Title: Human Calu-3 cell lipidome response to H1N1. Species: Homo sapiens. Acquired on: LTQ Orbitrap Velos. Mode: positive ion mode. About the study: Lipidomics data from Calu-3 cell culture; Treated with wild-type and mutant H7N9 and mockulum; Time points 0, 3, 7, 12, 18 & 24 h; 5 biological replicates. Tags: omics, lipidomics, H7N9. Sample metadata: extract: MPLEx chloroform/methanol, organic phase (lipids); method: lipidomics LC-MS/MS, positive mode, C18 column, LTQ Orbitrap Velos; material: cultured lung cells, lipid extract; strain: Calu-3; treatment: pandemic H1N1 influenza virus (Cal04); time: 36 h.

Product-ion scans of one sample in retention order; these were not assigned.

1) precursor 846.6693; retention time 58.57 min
mass <- c(787.565, 803.464, 464.351, 705.551, 786.820, 748.506, 184.039, 509.726, 728.556, 663.554, 723.449, 551.288, 505.615, 828.565)
relInt <- c(100, 41, 22, 17, 16, 15, 12, 8, 7, 6, 6, 5, 5, 5)

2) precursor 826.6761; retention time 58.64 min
mass <- c(767.515, 643.470, 184.108, 663.415, 515.333, 685.806, 489.387, 570.536, 474.214, 768.820, 500.402, 505.295, 503.554, 545.299)
relInt <- c(100, 29, 27, 24, 20, 19, 17, 16, 15, 15, 13, 13, 13, 13)

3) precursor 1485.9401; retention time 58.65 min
mass <- c(1468.265, 740.729, 1467.228, 768.740, 1119.921, 766.802, 734.676, 742.670, 632.826, 1410.063, 633.797, 765.717, 757.623, 754.703)
relInt <- c(100, 38, 35, 34, 32, 31, 31, 29, 29, 27, 26, 25, 24, 23)

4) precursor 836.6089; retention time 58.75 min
mass <- c(777.591, 653.555, 184.063)
relInt <- c(100, 15, 4)

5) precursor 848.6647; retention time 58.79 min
mass <- c(184.073, 848.656, 125.000)
relInt <- c(100, 76, 2)

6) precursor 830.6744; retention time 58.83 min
mass <- c(812.722, 813.572, 787.694, 756.068, 480.428, 689.857, 506.196, 412.425, 184.036, 623.257, 710.504, 633.129)
relInt <- c(100, 36, 29, 23, 22, 20, 18, 18, 16, 14, 13, 5)

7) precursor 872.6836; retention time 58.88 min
mass <- c(813.737, 464.477, 812.673, 490.314, 687.705, 689.465, 492.411, 184.081, 854.928, 310.043, 829.723, 814.624, 855.777, 465.861)
relInt <- c(100, 66, 64, 33, 32, 30, 29, 27, 21, 17, 17, 17, 16, 14)

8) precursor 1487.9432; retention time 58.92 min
mass <- c(744.706, 742.807, 768.734, 770.823, 746.669, 760.606, 796.748, 780.704, 836.841, 1427.361, 720.559, 784.888, 743.631, 718.613)
relInt <- c(100, 86, 75, 29, 29, 28, 28, 25, 24, 24, 24, 23, 20, 19)

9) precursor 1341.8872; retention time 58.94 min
mass <- c(1324.054, 1283.734, 1179.836, 1320.276, 1323.390, 1264.228, 814.620, 1138.852, 1077.724, 878.712, 876.471, 815.762, 1324.747, 674.569)
relInt <- c(100, 86, 39, 34, 34, 33, 30, 29, 28, 28, 24, 21, 21, 20)

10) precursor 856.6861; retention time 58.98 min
mass <- c(184.086, 838.433, 599.705, 769.596, 562.110, 698.603, 477.228, 834.149, 533.669, 556.679, 798.757, 735.794, 758.925, 828.170)
relInt <- c(100, 53, 40, 33, 30, 27, 24, 20, 19, 17, 16, 16, 14, 12)

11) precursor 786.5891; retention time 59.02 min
mass <- c(184.039, 503.305, 624.557, 607.703, 604.847, 768.843, 633.748, 462.155, 727.572, 661.407, 504.377, 695.781, 606.594, 431.229)
relInt <- c(100, 16, 16, 8, 7, 7, 7, 6, 5, 5, 4, 4, 3, 3)

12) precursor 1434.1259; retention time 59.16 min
mass <- c(730.614, 704.593, 392.284, 980.858, 364.268, 954.923, 589.576, 926.853, 563.530, 367.379, 339.369, 686.596, 712.572, 1326.368)
relInt <- c(100, 81, 52, 32, 31, 18, 14, 13, 12, 11, 8, 7, 7, 7)

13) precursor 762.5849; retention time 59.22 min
mass <- c(184.011, 184.997, 621.641, 577.616, 186.082, 704.586)
relInt <- c(100, 15, 12, 9, 5, 2)

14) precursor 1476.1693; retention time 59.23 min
mass <- c(605.629, 746.645, 730.646, 745.600, 772.648, 744.435, 997.099, 604.710, 969.102, 631.707, 589.683, 731.705, 1334.925, 685.654)
relInt <- c(100, 73, 40, 10, 8, 8, 8, 5, 5, 5, 5, 4, 3, 3)

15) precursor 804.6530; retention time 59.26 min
mass <- c(420.337, 761.645, 624.796, 514.785, 183.942, 343.014, 707.459, 663.587, 680.839, 700.633, 494.108, 492.285, 623.988, 523.417)
relInt <- c(100, 57, 32, 24, 17, 15, 14, 14, 10, 10, 9, 7, 7, 7)

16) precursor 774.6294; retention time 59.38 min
mass <- c(184.013, 774.628, 184.979, 186.096, 731.675)
relInt <- c(100, 62, 24, 7, 2)

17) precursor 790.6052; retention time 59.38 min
mass <- c(183.971, 605.633, 185.053, 186.018, 692.547, 731.613, 747.695, 773.704, 551.454, 505.374)
relInt <- c(100, 57, 30, 13, 6, 4, 2, 2, 2, 2)

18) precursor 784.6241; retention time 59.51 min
mass <- c(184.036, 725.660, 604.680, 622.590, 784.617, 725.041, 592.047, 603.693, 516.374, 520.217, 550.210, 577.700, 660.621, 740.807)
relInt <- c(100, 43, 21, 19, 14, 9, 8, 7, 7, 6, 6, 6, 5, 4)

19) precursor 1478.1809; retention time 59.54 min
mass <- c(760.674, 746.742, 732.594, 772.734, 606.733, 718.641, 605.587, 731.251, 758.821, 748.663, 720.732, 1419.093, 734.775, 706.631)
relInt <- c(100, 79, 54, 48, 43, 41, 37, 33, 32, 24, 23, 21, 21, 20)

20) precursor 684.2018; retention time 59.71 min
mass <- c(359.028, 341.018, 355.070, 221.084, 149.045, 225.043, 429.088, 285.010, 239.095, 299.061, 281.051, 400.984, 418.995, 167.055)
relInt <- c(100, 64, 57, 39, 33, 33, 28, 22, 18, 16, 13, 12, 7, 7)

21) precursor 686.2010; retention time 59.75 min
mass <- c(361.026, 359.028, 355.070, 343.016, 357.068, 149.045, 221.084, 341.017, 431.086, 225.043, 360.029, 342.018, 356.070, 285.009)
relInt <- c(100, 96, 63, 62, 62, 60, 58, 56, 51, 51, 49, 37, 37, 27)

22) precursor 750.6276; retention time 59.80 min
mass <- c(184.089, 626.728, 185.017, 627.584, 510.580, 706.822, 603.740, 732.982, 740.719)
relInt <- c(100, 24, 13, 12, 5, 5, 5, 3, 2)

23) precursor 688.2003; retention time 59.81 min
mass <- c(361.026, 149.045, 343.015, 225.043, 363.024, 221.084, 223.080, 362.026, 287.006, 360.028, 227.039, 151.041, 359.030, 357.067)
relInt <- c(100, 76, 62, 48, 43, 38, 38, 38, 37, 36, 35, 34, 30, 26)

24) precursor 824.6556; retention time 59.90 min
mass <- c(183.998, 765.714)
relInt <- c(100, 6)

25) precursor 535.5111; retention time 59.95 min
mass <- c(357.162, 525.168, 517.138, 533.078)
relInt <- c(100, 59, 46, 21)

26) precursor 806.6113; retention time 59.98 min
mass <- c(446.367, 788.686, 420.278, 361.293, 392.375, 798.235, 747.654, 387.323, 421.374, 492.462, 415.500, 622.035, 708.550, 494.557)
relInt <- c(100, 36, 21, 19, 13, 7, 7, 6, 6, 5, 4, 4, 3, 3)

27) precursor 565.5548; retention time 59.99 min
mass <- c(309.338, 253.273, 169.198, 281.347, 239.251, 183.169, 211.061, 291.239, 155.161, 545.219, 197.251, 403.028, 341.288, 475.960)
relInt <- c(100, 49, 41, 32, 28, 27, 24, 20, 18, 16, 15, 11, 10, 8)

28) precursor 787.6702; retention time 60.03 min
mass <- c(184.045, 728.751, 727.591, 465.369, 769.802, 185.105, 646.711, 508.616, 590.761, 503.198, 664.641, 457.107)
relInt <- c(100, 18, 8, 7, 6, 4, 4, 4, 4, 3, 3, 3)

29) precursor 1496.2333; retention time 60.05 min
mass <- c(748.702, 749.668, 762.707, 747.698, 746.671, 931.721, 750.773, 1437.333, 775.748, 721.734, 720.721, 763.780, 833.734, 761.687)
relInt <- c(100, 17, 16, 13, 10, 8, 3, 3, 3, 3, 3, 3, 2, 2)

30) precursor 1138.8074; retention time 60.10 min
mass <- c(1120.921, 1078.569, 796.605, 1051.265, 672.449, 950.530, 824.200, 766.694, 547.076, 773.627, 650.645, 631.309, 1107.286, 813.686)
relInt <- c(100, 35, 35, 33, 28, 27, 27, 26, 22, 22, 18, 16, 15, 14)

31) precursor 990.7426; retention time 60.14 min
mass <- c(972.761, 932.722, 959.828, 882.981, 648.798, 709.428, 666.701, 896.985, 898.808, 948.815, 707.406, 606.471, 931.560, 426.148)
relInt <- c(100, 58, 52, 35, 31, 27, 26, 25, 24, 21, 20, 18, 17, 17)

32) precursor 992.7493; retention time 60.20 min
mass <- c(933.909, 934.769, 812.701, 956.011, 791.710, 810.639, 427.163, 731.683, 936.561, 974.842, 957.924, 932.852, 656.589, 948.110)
relInt <- c(100, 52, 23, 18, 16, 15, 14, 14, 13, 13, 12, 11, 11, 11)

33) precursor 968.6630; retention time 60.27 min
mass <- c(626.630, 644.680, 645.858, 630.931, 951.017, 836.000, 393.394, 845.794, 417.446, 938.121, 870.673, 893.920, 312.336, 806.714)
relInt <- c(100, 73, 35, 28, 28, 22, 22, 21, 19, 19, 18, 15, 14, 12)

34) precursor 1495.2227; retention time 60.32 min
mass <- c(748.662, 746.684, 749.674, 774.677, 747.719, 720.635, 775.674, 721.632, 760.721, 762.679, 929.830, 761.747, 746.023, 1436.270)
relInt <- c(100, 65, 49, 41, 39, 35, 23, 19, 15, 13, 10, 8, 7, 7)

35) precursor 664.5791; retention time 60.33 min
mass <- c(311.358, 309.369, 608.428, 646.638, 454.299, 621.626, 356.260, 645.514, 241.098, 337.237, 430.373, 528.114, 598.678, 343.856)
relInt <- c(100, 58, 15, 14, 7, 5, 5, 4, 4, 3, 3, 2, 2, 2)

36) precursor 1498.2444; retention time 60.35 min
mass <- c(749.678, 748.719, 750.650, 763.733, 762.676, 932.752, 931.729, 1438.274, 764.796, 1439.359, 747.716, 933.759, 834.778)
relInt <- c(100, 88, 20, 16, 14, 9, 8, 6, 3, 3, 3, 2, 2)

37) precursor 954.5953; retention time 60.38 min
mass <- c(612.695, 936.381, 630.737, 264.327, 894.850, 932.516, 856.990, 878.052, 823.864, 897.798, 614.746, 684.625, 831.464, 643.490)
relInt <- c(100, 90, 66, 57, 33, 31, 26, 25, 25, 22, 21, 20, 20, 18)

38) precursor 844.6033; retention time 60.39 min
mass <- c(785.683, 659.537, 812.795, 826.743, 839.403, 779.718, 741.795, 385.760, 661.779, 694.668, 397.331, 492.184, 554.449, 449.535)
relInt <- c(100, 77, 26, 24, 18, 17, 16, 15, 15, 14, 13, 13, 12, 11)

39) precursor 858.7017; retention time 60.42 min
mass <- c(184.076, 492.449, 841.658, 800.779, 815.071, 836.683, 563.784, 816.545, 592.811, 707.479, 798.470, 799.476, 491.380, 630.417)
relInt <- c(100, 95, 53, 51, 47, 42, 38, 37, 34, 34, 33, 31, 28, 26)

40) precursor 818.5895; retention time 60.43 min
mass <- c(759.526, 633.608, 183.993, 638.678, 720.629, 800.605, 656.670, 775.566, 677.766, 695.611, 492.471, 640.711, 264.245, 290.314)
relInt <- c(100, 74, 37, 27, 21, 20, 11, 10, 8, 7, 6, 5, 4, 4)

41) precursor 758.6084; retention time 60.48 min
mass <- c(183.954, 758.614, 617.646, 634.728, 729.109, 635.697, 589.659, 611.578, 714.473, 699.503, 742.565, 184.861, 562.538, 494.581)
relInt <- c(100, 56, 25, 23, 9, 9, 8, 7, 7, 6, 5, 4, 4, 3)

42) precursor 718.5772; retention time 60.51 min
mass <- c(184.009, 674.908, 383.201, 306.086, 390.032, 582.357, 693.446, 341.028, 450.422, 300.286, 399.348, 269.284, 559.934, 475.396)
relInt <- c(100, 41, 24, 20, 18, 15, 14, 13, 13, 10, 10, 8, 7, 6)

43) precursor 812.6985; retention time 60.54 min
mass <- c(753.664, 184.130, 650.823, 605.626, 804.198, 629.725, 755.620, 671.741, 725.702, 679.702, 782.669, 627.686, 755.005, 794.929)
relInt <- c(100, 30, 20, 13, 12, 8, 7, 7, 7, 6, 6, 5, 3, 3)

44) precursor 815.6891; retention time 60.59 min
mass <- c(183.988, 185.004, 797.663, 186.086, 756.838)
relInt <- c(100, 24, 22, 6, 3)

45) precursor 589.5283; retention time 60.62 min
mass <- c(266.157, 474.516, 219.085, 307.315, 448.676, 177.170, 264.262, 347.284, 572.291, 518.935, 449.374, 344.368, 418.288, 175.227)
relInt <- c(100, 27, 22, 22, 19, 16, 14, 13, 10, 9, 7, 6, 6, 5)

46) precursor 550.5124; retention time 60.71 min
mass <- c(184.073, 550.508, 97.101)
relInt <- c(100, 3, 3)

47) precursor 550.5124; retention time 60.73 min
mass <- c(532.457, 183.974, 280.198, 452.324, 459.317, 191.201, 527.378, 392.882, 473.912, 365.124, 233.180, 405.450, 396.347)
relInt <- c(100, 94, 71, 37, 37, 33, 33, 25, 19, 16, 16, 14, 12)

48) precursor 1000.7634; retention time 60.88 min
mass <- c(1000.766, 982.906, 838.705, 657.880, 658.769, 551.594, 639.971, 390.083, 982.222, 837.708, 983.954, 810.857, 675.556, 940.787)
relInt <- c(100, 15, 11, 10, 8, 7, 7, 6, 5, 5, 5, 5, 4, 4)

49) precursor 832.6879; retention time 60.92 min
mass <- c(184.073, 359.254, 387.292, 185.076, 639.550, 582.690, 167.053, 465.169, 163.144, 439.345, 133.101, 130.108, 94.012, 158.947)
relInt <- c(100, 11, 10, 5, 5, 4, 4, 4, 4, 3, 3, 3, 3, 3)

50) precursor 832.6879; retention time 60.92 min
mass <- c(474.440, 446.338, 814.765, 472.493, 359.323, 387.310, 184.012, 773.736, 492.379, 788.868, 735.037, 647.717, 774.710, 746.235)
relInt <- c(100, 48, 34, 27, 18, 14, 12, 7, 6, 6, 6, 5, 5, 4)

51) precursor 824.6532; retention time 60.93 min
mass <- c(183.989, 683.677, 765.596, 641.653, 781.665, 764.508, 558.465)
relInt <- c(100, 24, 23, 4, 3, 3, 3)

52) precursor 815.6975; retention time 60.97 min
mass <- c(184.002, 185.003, 799.852, 186.077, 632.619, 719.543, 758.536)
relInt <- c(100, 21, 11, 6, 4, 4, 2)

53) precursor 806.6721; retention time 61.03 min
mass <- c(264.268, 278.284, 184.073, 387.289, 252.268, 282.278, 420.323, 266.284, 492.377, 628.635, 322.347, 296.294, 95.086, 361.273)
relInt <- c(100, 50, 36, 33, 9, 9, 7, 7, 7, 5, 5, 4, 4, 4)

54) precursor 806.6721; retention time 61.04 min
mass <- c(626.735, 420.390, 644.660, 788.687, 628.745, 387.349, 278.328, 446.421, 448.348, 763.656, 747.642, 492.368, 665.762, 777.091)
relInt <- c(100, 46, 38, 18, 16, 13, 11, 10, 8, 7, 6, 4, 4, 3)

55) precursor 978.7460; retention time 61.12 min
mass <- c(960.872, 796.805, 855.649, 634.716, 374.279, 725.600, 866.042, 794.853, 837.623, 918.807, 654.709, 633.981, 922.332, 651.743)
relInt <- c(100, 78, 45, 24, 17, 13, 12, 12, 11, 10, 10, 9, 9, 8)

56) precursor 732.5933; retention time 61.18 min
mass <- c(285.032, 476.710, 183.971, 650.335, 586.633, 714.946, 379.182, 406.390, 722.048, 461.434, 303.180, 697.815, 554.846, 268.938)
relInt <- c(100, 89, 73, 65, 65, 62, 60, 59, 53, 53, 42, 26, 19, 18)

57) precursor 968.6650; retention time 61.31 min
mass <- c(950.879, 464.258, 626.897, 908.982, 460.452, 959.097, 406.174, 768.953, 832.729, 823.179, 716.840, 940.203, 951.778, 644.754)
relInt <- c(100, 56, 48, 39, 37, 36, 36, 32, 31, 30, 30, 29, 29, 27)

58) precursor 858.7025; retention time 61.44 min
mass <- c(184.110, 800.791, 799.584, 840.458, 675.590, 673.677, 815.793, 798.480, 563.343, 592.010, 829.174, 841.810, 606.151, 739.777)
relInt <- c(100, 28, 26, 25, 19, 17, 13, 12, 11, 10, 9, 9, 9, 8)

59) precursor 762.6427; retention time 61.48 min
mass <- c(184.009, 638.515, 719.437, 664.609, 745.272, 616.651, 466.223, 637.753, 454.403, 446.366, 184.987, 746.664, 752.968, 617.724)
relInt <- c(100, 11, 10, 9, 8, 8, 8, 6, 5, 4, 3, 3, 3, 3)

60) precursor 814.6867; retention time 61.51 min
mass <- c(184.015, 796.748, 632.816, 634.762, 633.788, 184.991, 755.694, 652.746, 636.763, 632.122, 650.519, 651.728, 716.605)
relInt <- c(100, 21, 13, 11, 8, 8, 7, 5, 4, 4, 4, 3, 3)

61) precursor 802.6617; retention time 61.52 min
mass <- c(184.074, 185.065, 186.129, 773.736, 566.560, 680.535, 772.874, 743.457, 760.642, 532.622, 545.565, 772.145, 686.971, 683.565)
relInt <- c(100, 21, 13, 10, 8, 8, 8, 7, 7, 6, 5, 5, 4, 4)

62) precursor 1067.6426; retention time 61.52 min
mass <- c(899.455, 955.517, 843.393, 1011.575, 787.333, 390.034, 184.074, 545.357, 229.279, 402.780, 398.051, 355.703, 494.477, 213.865)
relInt <- c(100, 100, 98, 20, 18, 16, 5, 4, 4, 4, 4, 4, 4, 3)

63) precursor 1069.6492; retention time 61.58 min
mass <- c(957.522, 901.460, 845.399, 844.396, 900.456, 1013.579, 956.527, 390.038, 788.326, 789.334, 911.784, 397.776, 269.765, 591.036)
relInt <- c(100, 80, 73, 37, 34, 26, 24, 16, 10, 8, 8, 7, 7, 7)

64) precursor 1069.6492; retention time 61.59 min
mass <- c(1013.628, 1012.812, 957.578, 956.590, 1014.378)
relInt <- c(100, 20, 15, 4, 4)

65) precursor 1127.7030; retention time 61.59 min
mass <- c(1110.745, 1068.102, 1068.816, 1069.641, 1118.287, 1100.030, 517.284, 1109.540, 1026.779, 805.260, 1100.649, 1072.676, 772.858, 1035.705)
relInt <- c(100, 86, 75, 69, 57, 49, 44, 42, 39, 36, 35, 30, 30, 29)

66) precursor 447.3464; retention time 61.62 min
mass <- c(289.141, 141.030, 307.208, 438.301, 430.278, 429.365, 287.970, 343.102, 412.203, 371.288, 390.365, 148.926, 370.319, 291.173)
relInt <- c(100, 58, 16, 10, 9, 6, 6, 5, 5, 4, 3, 3, 3, 2)

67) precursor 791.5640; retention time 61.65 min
mass <- c(773.579, 693.700, 184.113, 735.231, 655.999, 666.889, 774.777, 295.322, 667.809, 606.690, 694.686)
relInt <- c(100, 85, 62, 52, 30, 26, 24, 22, 22, 18, 12)

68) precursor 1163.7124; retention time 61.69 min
mass <- c(677.854, 1115.640, 1145.987, 1104.518, 658.867, 1043.750, 1144.999, 537.302, 676.871, 557.447, 659.865, 1106.419, 1114.901, 577.720)
relInt <- c(100, 97, 96, 94, 91, 84, 81, 70, 68, 65, 65, 63, 57, 53)

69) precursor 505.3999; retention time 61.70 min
mass <- c(343.185, 431.302, 396.235, 475.342, 125.065, 446.308, 281.006, 410.913, 449.125)
relInt <- c(100, 90, 90, 86, 80, 62, 53, 46, 40)

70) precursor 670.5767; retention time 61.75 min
mass <- c(652.644, 634.691, 329.232, 330.204, 664.613, 312.190, 311.301, 626.509, 402.368, 653.849, 524.559, 385.394, 313.373, 331.377)
relInt <- c(100, 22, 14, 11, 9, 8, 7, 6, 5, 4, 4, 4, 4, 4)

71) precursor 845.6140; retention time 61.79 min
mass <- c(787.633, 661.683, 790.500, 803.730, 705.686, 828.739, 723.558, 789.031, 789.867, 734.390, 748.810, 460.472)
relInt <- c(100, 32, 13, 10, 8, 6, 4, 3, 3, 3, 2, 2)

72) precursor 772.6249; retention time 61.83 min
mass <- c(184.011, 713.584, 504.478, 574.855, 516.303, 532.595, 489.096)
relInt <- c(100, 17, 7, 4, 3, 2, 2)

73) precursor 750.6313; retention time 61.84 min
mass <- c(626.853, 627.655, 184.091, 652.663, 688.700, 604.643, 695.317, 477.535, 553.465, 743.170, 740.427, 691.557, 632.283, 716.900)
relInt <- c(100, 30, 28, 18, 11, 11, 10, 8, 8, 8, 8, 8, 8, 7)

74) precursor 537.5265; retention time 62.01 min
mass <- c(519.332, 520.585, 281.348, 455.378, 481.346, 531.036, 387.186, 409.096, 184.082, 271.273, 425.437, 297.174, 280.262, 237.103)
relInt <- c(100, 72, 42, 38, 38, 33, 29, 27, 24, 23, 20, 20, 13, 12)

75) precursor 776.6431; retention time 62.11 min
mass <- c(184.030, 185.005, 186.032, 591.683, 511.416)
relInt <- c(100, 34, 11, 6, 2)

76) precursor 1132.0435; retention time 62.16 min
mass <- c(498.346, 1109.983, 1113.893, 700.538, 377.771, 836.788, 646.920, 448.154, 908.777, 683.884, 977.671, 713.616, 541.514, 551.182)
relInt <- c(100, 42, 39, 38, 33, 31, 30, 30, 28, 27, 25, 22, 21, 20)

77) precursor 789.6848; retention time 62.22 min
mass <- c(184.095, 771.830, 732.508, 211.193, 745.458, 733.494, 665.561, 479.317, 606.788, 551.175, 730.316, 465.225, 505.551, 477.447)
relInt <- c(100, 19, 12, 11, 10, 9, 6, 6, 6, 5, 5, 4, 4, 4)

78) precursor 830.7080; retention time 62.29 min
mass <- c(787.679, 813.319, 322.299, 501.371, 721.293, 184.113, 463.438, 707.629, 489.291, 742.838, 530.348, 689.808, 488.218, 334.389)
relInt <- c(100, 73, 53, 45, 42, 41, 41, 35, 31, 30, 29, 25, 22, 20)

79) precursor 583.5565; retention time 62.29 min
mass <- c(565.612, 314.353, 315.223, 313.343, 564.714, 340.204)
relInt <- c(100, 32, 15, 12, 7, 2)

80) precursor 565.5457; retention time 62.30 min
mass <- c(308.280, 309.345, 307.268, 291.214, 282.328, 121.095, 135.159, 137.169, 207.211, 324.331, 192.220, 237.284, 205.224, 149.111)
relInt <- c(100, 75, 69, 36, 22, 21, 18, 16, 13, 13, 11, 10, 9, 8)

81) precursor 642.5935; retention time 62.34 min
mass <- c(624.616, 625.649, 607.618, 606.988, 369.392, 342.351, 467.490, 341.327, 453.522, 340.270, 339.352, 343.408, 383.403, 537.659)
relInt <- c(100, 69, 51, 20, 16, 16, 11, 11, 10, 9, 9, 9, 8, 7)

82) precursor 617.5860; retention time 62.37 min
mass <- c(599.594, 307.264, 279.219, 266.218, 335.373, 267.293, 265.307, 369.405, 368.382, 581.595, 289.335, 341.307, 321.319, 261.232)
relInt <- c(100, 81, 59, 46, 42, 27, 18, 18, 17, 11, 10, 9, 7, 6)

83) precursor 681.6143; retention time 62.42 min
mass <- c(681.611, 663.632, 341.278, 664.504, 383.266, 576.646, 395.471, 384.342, 625.518, 645.701, 621.452, 440.391, 311.342, 537.457)
relInt <- c(100, 39, 18, 13, 9, 8, 8, 7, 7, 7, 7, 6, 6, 5)

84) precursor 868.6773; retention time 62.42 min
mass <- c(184.000, 809.685, 781.544, 786.666, 770.731, 683.652, 808.687, 850.636, 563.730, 464.469, 825.649, 490.475, 745.488, 207.943)
relInt <- c(100, 31, 18, 16, 16, 15, 15, 14, 12, 10, 9, 8, 8, 7)

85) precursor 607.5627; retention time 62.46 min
mass <- c(589.577, 339.279, 551.365, 265.292, 266.235, 267.225, 515.567, 590.369, 533.552, 247.272, 283.309, 268.328, 342.353, 321.356)
relInt <- c(100, 46, 12, 10, 9, 8, 6, 5, 4, 4, 4, 4, 3, 3)

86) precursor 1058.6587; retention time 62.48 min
mass <- c(1040.937, 1020.841, 999.543, 469.333, 1022.896, 668.587, 971.567, 1010.741, 823.651, 792.472, 774.857, 850.876, 498.363, 667.315)
relInt <- c(100, 43, 36, 33, 29, 27, 22, 21, 21, 20, 19, 17, 17, 16)

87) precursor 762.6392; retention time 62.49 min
mass <- c(184.068, 505.118, 506.339, 282.133, 431.267, 432.081, 638.750, 744.490, 507.199, 285.049, 281.015, 357.216, 283.119, 283.981)
relInt <- c(100, 56, 35, 33, 22, 21, 20, 20, 17, 17, 16, 15, 14, 13)

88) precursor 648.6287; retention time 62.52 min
mass <- c(630.756, 631.525, 618.803, 575.720, 640.158, 407.452, 350.123, 557.546, 376.282, 539.541, 193.181, 283.202, 349.153, 632.177)
relInt <- c(100, 58, 22, 16, 15, 13, 13, 11, 10, 10, 8, 8, 7, 7)

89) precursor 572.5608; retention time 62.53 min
mass <- c(556.676, 554.482, 529.629, 399.339, 400.452, 528.657, 501.530, 540.078, 461.429, 435.770, 449.100, 353.226)
relInt <- c(100, 51, 40, 39, 36, 32, 26, 22, 18, 18, 12, 8)

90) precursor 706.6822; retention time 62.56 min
mass <- c(184.073, 580.361, 185.076, 264.269)
relInt <- c(100, 3, 3, 3)

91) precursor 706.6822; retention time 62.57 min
mass <- c(580.408, 579.375, 184.059, 581.626, 688.751, 689.564, 182.175, 618.380, 676.505, 391.448, 453.802, 646.576, 551.575, 690.729)
relInt <- c(100, 37, 37, 30, 23, 19, 13, 12, 12, 12, 9, 9, 9, 7)
